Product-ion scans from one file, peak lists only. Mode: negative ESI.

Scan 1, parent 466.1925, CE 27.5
masses = [61.9883, 80.9167, 173.0454]
heights = [100, 2, 2]

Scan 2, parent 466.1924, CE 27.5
masses = [61.9883, 153.0556, 59.0137, 123.0450]
heights = [100, 3, 2, 2]

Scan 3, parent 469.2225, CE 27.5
masses = [135.0452, 179.0349, 134.0374, 178.0274, 137.0240, 425.2326, 133.0296, 289.1817, 136.0485]
heights = [100, 60, 17, 7, 3, 2, 2, 2, 2]

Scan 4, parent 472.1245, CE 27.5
masses = [161.0244, 61.9883, 133.0296, 409.1287, 247.0975, 311.2219, 162.0285, 59.0138]
heights = [100, 28, 22, 13, 6, 3, 3, 2]

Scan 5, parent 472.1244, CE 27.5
masses = [161.0244, 61.9883, 133.0296, 409.1293, 150.0322, 149.0243, 78.9591, 162.0279]
heights = [100, 51, 22, 16, 9, 5, 5, 3]

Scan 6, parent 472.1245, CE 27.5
masses = [161.0243, 133.0295, 61.9883, 409.1290, 247.0974, 203.0714, 150.0322, 162.0276, 174.0320, 365.1385, 229.0866]
heights = [100, 21, 18, 11, 6, 6, 4, 3, 2, 2, 2]

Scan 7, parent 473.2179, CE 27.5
masses = [59.0138, 61.9883, 161.0244, 162.0276]
heights = [100, 6, 4, 2]

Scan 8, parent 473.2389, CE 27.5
masses = [59.0138]
heights = [100]

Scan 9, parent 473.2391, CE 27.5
masses = [59.0138]
heights = [100]

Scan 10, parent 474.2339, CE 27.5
masses = [61.9883, 293.2113]
heights = [100, 4]

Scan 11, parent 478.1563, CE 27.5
masses = [61.9883]
heights = [100]

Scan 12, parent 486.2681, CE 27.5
masses = [337.2172, 88.0404, 486.2685, 338.2201, 163.1129, 187.1129, 147.0819]
heights = [100, 52, 20, 7, 3, 2, 2]

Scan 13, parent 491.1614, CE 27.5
masses = [149.0455, 89.0244, 130.9986, 131.0350, 71.0138, 73.0296, 59.0138, 75.0087, 103.0401]
heights = [100, 24, 8, 5, 5, 5, 4, 3, 2]

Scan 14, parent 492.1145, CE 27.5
masses = [138.0196, 108.0217, 59.0138, 167.0348, 432.0930]
heights = [100, 9, 4, 4, 3]

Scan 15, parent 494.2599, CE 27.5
masses = [61.9883, 431.2649, 269.2123, 59.0138, 432.2692, 101.0245, 152.9958]
heights = [100, 32, 8, 3, 2, 2, 2]

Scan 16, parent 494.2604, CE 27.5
masses = [61.9883, 431.2643, 269.2121, 59.0138, 71.0138, 432.2703, 89.0245]
heights = [100, 26, 6, 3, 3, 2, 2]

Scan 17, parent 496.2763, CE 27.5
masses = [61.9883, 433.2803, 271.2272, 78.9590, 59.0138, 225.2224, 171.0062]
heights = [100, 23, 5, 3, 3, 3, 2]

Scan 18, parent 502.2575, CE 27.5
masses = [277.2170, 502.2573, 152.9957, 78.9590, 278.2204, 224.0330, 242.0430]
heights = [100, 29, 14, 11, 6, 3, 3]

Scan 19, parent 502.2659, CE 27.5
masses = [61.9883]
heights = [100]

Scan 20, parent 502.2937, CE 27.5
masses = [277.2168, 502.2935, 78.9590, 278.2202, 242.0797]
heights = [100, 11, 7, 5, 3]

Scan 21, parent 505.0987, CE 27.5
masses = [300.0272, 505.0953, 271.0245, 301.0347, 255.0297, 243.0295, 193.0505, 151.0036, 134.0372, 254.0213, 178.0271, 178.9986, 272.0301, 226.0271, 227.0349, 167.0349, 311.0759, 163.0033, 107.0138, 152.0110, 463.0880, 108.0225, 149.0614]
heights = [100, 86, 82, 39, 27, 18, 13, 12, 6, 5, 5, 5, 5, 4, 4, 4, 4, 3, 3, 3, 2, 2, 2]

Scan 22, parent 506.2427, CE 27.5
masses = [61.9883, 396.7210, 456.2962, 164.8854]
heights = [100, 4, 3, 3]

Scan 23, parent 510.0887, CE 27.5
masses = [447.0927, 61.9883, 284.0326, 255.0297, 227.0348, 285.0398, 448.0942, 256.0365, 59.0137]
heights = [100, 79, 52, 44, 30, 17, 6, 5, 3]

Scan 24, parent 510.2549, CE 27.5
masses = [61.9883, 447.2596, 296.2310, 492.2445, 295.2277, 285.2066, 59.0139, 78.9589, 278.2209, 209.1181, 196.1421, 510.2616, 152.9959, 210.1216, 89.0242, 71.0139, 195.1390, 101.0247, 277.2165, 138.9802, 207.1023, 135.0452, 448.2593, 83.0502]
heights = [100, 51, 33, 31, 10, 9, 9, 8, 7, 5, 5, 5, 5, 4, 4, 3, 3, 3, 3, 2, 2, 2, 2, 2]

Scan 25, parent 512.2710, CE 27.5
masses = [61.9883, 449.2752, 287.2228, 209.1183, 59.0139, 210.1216, 450.2801, 89.0246, 241.2173, 71.0138, 101.0245, 161.0241]
heights = [100, 50, 10, 6, 5, 5, 3, 3, 3, 2, 2, 2]

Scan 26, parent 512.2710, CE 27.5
masses = [61.9883, 449.2751, 209.1182, 210.1216, 512.2681, 287.2223, 171.1026, 59.0138, 172.1066, 71.0138, 450.2789, 468.2779, 89.0244, 101.0246, 69.9314, 227.1289, 241.2183, 228.1334]
heights = [100, 47, 23, 15, 13, 12, 7, 6, 4, 3, 3, 3, 3, 3, 2, 2, 2, 2]

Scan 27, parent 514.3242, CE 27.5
masses = [61.9883]
heights = [100]

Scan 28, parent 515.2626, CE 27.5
masses = [287.2227, 59.0138, 515.2620, 245.0429, 227.2016, 197.1909, 152.9958, 78.9590, 335.2227, 269.2123, 171.0063, 225.2223, 288.2254, 61.9880, 227.0331, 58.0059]
heights = [100, 95, 58, 25, 21, 20, 20, 16, 8, 6, 6, 6, 5, 2, 2, 2]

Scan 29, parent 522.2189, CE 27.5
masses = [61.9883, 59.0138, 209.1181, 415.2342, 373.2220, 71.0139]
heights = [100, 35, 2, 2, 2, 2]

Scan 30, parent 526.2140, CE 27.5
masses = [61.9883, 80.9652]
heights = [100, 3]

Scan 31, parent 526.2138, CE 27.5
masses = [61.9883, 80.9652]
heights = [100, 5]

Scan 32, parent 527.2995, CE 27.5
masses = [78.9588, 61.9880, 382.7159, 343.0171, 384.6650, 257.9648, 229.9744]
heights = [100, 89, 89, 87, 86, 72, 72]

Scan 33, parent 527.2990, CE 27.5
masses = [527.2980, 78.9591, 61.9883, 255.2331, 460.0923, 92.9217]
heights = [100, 63, 60, 37, 36, 35]

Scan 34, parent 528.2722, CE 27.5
masses = [152.9958, 528.2751, 277.2171, 78.9590, 250.0479, 253.2180, 96.9600, 478.2951, 96.9695, 278.2203, 113.0244]
heights = [100, 37, 35, 27, 8, 6, 5, 4, 4, 3, 2]

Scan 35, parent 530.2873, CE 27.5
masses = [152.9958, 279.2328, 530.2885, 78.9590, 255.2329, 250.0481, 96.9695, 480.3090, 280.2361]
heights = [100, 46, 37, 28, 11, 7, 4, 4, 2]

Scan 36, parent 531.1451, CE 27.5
masses = [196.8947, 78.9590, 178.8842, 531.1450, 180.8999, 179.8923, 152.9956, 197.8948]
heights = [100, 23, 14, 13, 7, 5, 3, 3]

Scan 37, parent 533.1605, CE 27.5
masses = [196.8947, 78.9590, 178.8842, 533.1614, 180.8999, 179.8922, 197.8950, 152.9955]
heights = [100, 22, 13, 12, 7, 5, 3, 2]

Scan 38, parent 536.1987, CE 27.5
masses = [61.9883, 59.0138, 429.2121, 330.1424, 71.0138, 207.1385, 101.0243]
heights = [100, 41, 5, 4, 3, 3, 3]

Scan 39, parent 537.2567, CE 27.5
masses = [277.2171, 161.0244, 474.2611, 133.0297, 61.9883, 152.9964, 78.9590, 278.2196, 59.0138, 214.0477, 150.0317, 475.2622, 519.2695, 72.9931, 149.0238, 96.9599, 209.1182, 140.0121, 94.9345, 131.9907, 189.9175, 255.2016]
heights = [100, 58, 42, 17, 17, 12, 10, 5, 5, 4, 4, 3, 3, 3, 3, 2, 2, 2, 2, 2, 2, 2]

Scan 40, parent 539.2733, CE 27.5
masses = [279.2327, 476.2778, 61.9882, 80.9653, 78.9592, 280.2365, 214.0492, 79.9572, 225.0065, 164.9855, 140.0122, 483.0294, 52.9469, 55.9525]
heights = [100, 40, 20, 12, 6, 4, 4, 4, 3, 3, 2, 2, 2, 2]

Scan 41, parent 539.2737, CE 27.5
masses = [279.2329, 476.2782, 78.9590, 61.9883, 69.9258, 196.0378, 140.0114, 152.9962, 477.2779, 539.2679, 280.2365, 65.0232, 63.9665]
heights = [100, 68, 25, 22, 11, 9, 7, 5, 5, 4, 3, 3, 3]

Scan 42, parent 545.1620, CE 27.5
masses = [78.9590, 545.1609, 196.8947, 193.9077, 179.8922, 178.8842, 527.1492, 99.9259, 194.9155, 115.9208, 110.9853, 180.9002, 116.9286, 167.0118, 250.9411, 210.9103, 152.9958, 164.9958, 266.9370, 277.2177, 541.1315, 71.0137, 267.9450, 248.9261, 151.0160, 194.8790, 249.9325, 150.9791]
heights = [100, 90, 89, 51, 36, 27, 26, 24, 21, 20, 20, 19, 17, 10, 8, 7, 7, 5, 5, 5, 5, 5, 5, 5, 3, 3, 3, 3]

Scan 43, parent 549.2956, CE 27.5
masses = [96.9601, 78.9590, 79.9574]
heights = [100, 5, 2]

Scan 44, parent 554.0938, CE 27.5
masses = [179.0349, 135.0452, 161.0243, 311.0559, 267.0659, 61.9883, 341.0663, 133.0295, 149.0244, 491.0977, 109.0294, 180.0381]
heights = [100, 65, 26, 23, 17, 17, 8, 6, 6, 4, 2, 2]

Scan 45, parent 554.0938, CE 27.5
masses = [179.0349, 135.0452, 311.0559, 267.0660, 61.9883, 161.0243, 133.0296, 109.0293, 491.0978, 149.0245, 283.0624, 341.0663, 180.0385, 447.1080]
heights = [100, 68, 39, 28, 18, 15, 4, 3, 3, 3, 3, 3, 2, 2]

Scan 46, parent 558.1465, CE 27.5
masses = [61.9883, 175.0399, 80.9652, 193.0502, 134.0374, 160.0166, 59.0138]
heights = [100, 6, 5, 4, 4, 4, 3]

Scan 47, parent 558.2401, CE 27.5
masses = [61.9883, 59.0138]
heights = [100, 3]

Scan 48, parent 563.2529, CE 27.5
masses = [563.2524, 80.9651, 94.9809, 225.0075, 164.9863, 79.9573, 152.9861, 71.0139, 78.9857, 148.9914, 134.9755, 122.9756, 299.0444, 85.0294, 206.9960, 61.9881, 101.0241, 263.2018, 125.0240, 277.2168, 87.0086, 73.0294, 106.9806, 78.9590, 88.9881, 243.0169, 96.9598, 136.9909]
heights = [100, 59, 14, 11, 10, 9, 6, 5, 5, 4, 4, 4, 3, 2, 2, 2, 2, 2, 2, 2, 2, 2, 2, 2, 1, 1, 1, 1]

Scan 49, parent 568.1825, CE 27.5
masses = [161.0244, 61.9883, 133.0295, 505.1862, 201.0560, 162.0280, 203.0717, 173.0609]
heights = [100, 35, 20, 7, 4, 3, 2, 2]

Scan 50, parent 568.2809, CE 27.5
masses = [518.2885, 293.2120, 195.1389, 59.0138, 78.9590, 223.1336, 519.2904, 275.2013, 242.0797, 61.9882, 294.2171, 161.0241, 407.1697, 152.9955, 72.9931, 133.0294, 168.0435, 256.1306, 171.1026]
heights = [100, 76, 13, 13, 11, 9, 8, 5, 5, 5, 4, 3, 3, 3, 2, 2, 2, 2, 2]

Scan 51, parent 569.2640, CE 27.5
masses = [116.9286, 99.9258, 117.0193, 117.9287, 73.0294]
heights = [100, 8, 5, 2, 2]

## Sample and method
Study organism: Canna indica
MS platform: Q Exactive
Data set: Reference metabolome of Canna indica, several tissues, redundant spectra removed
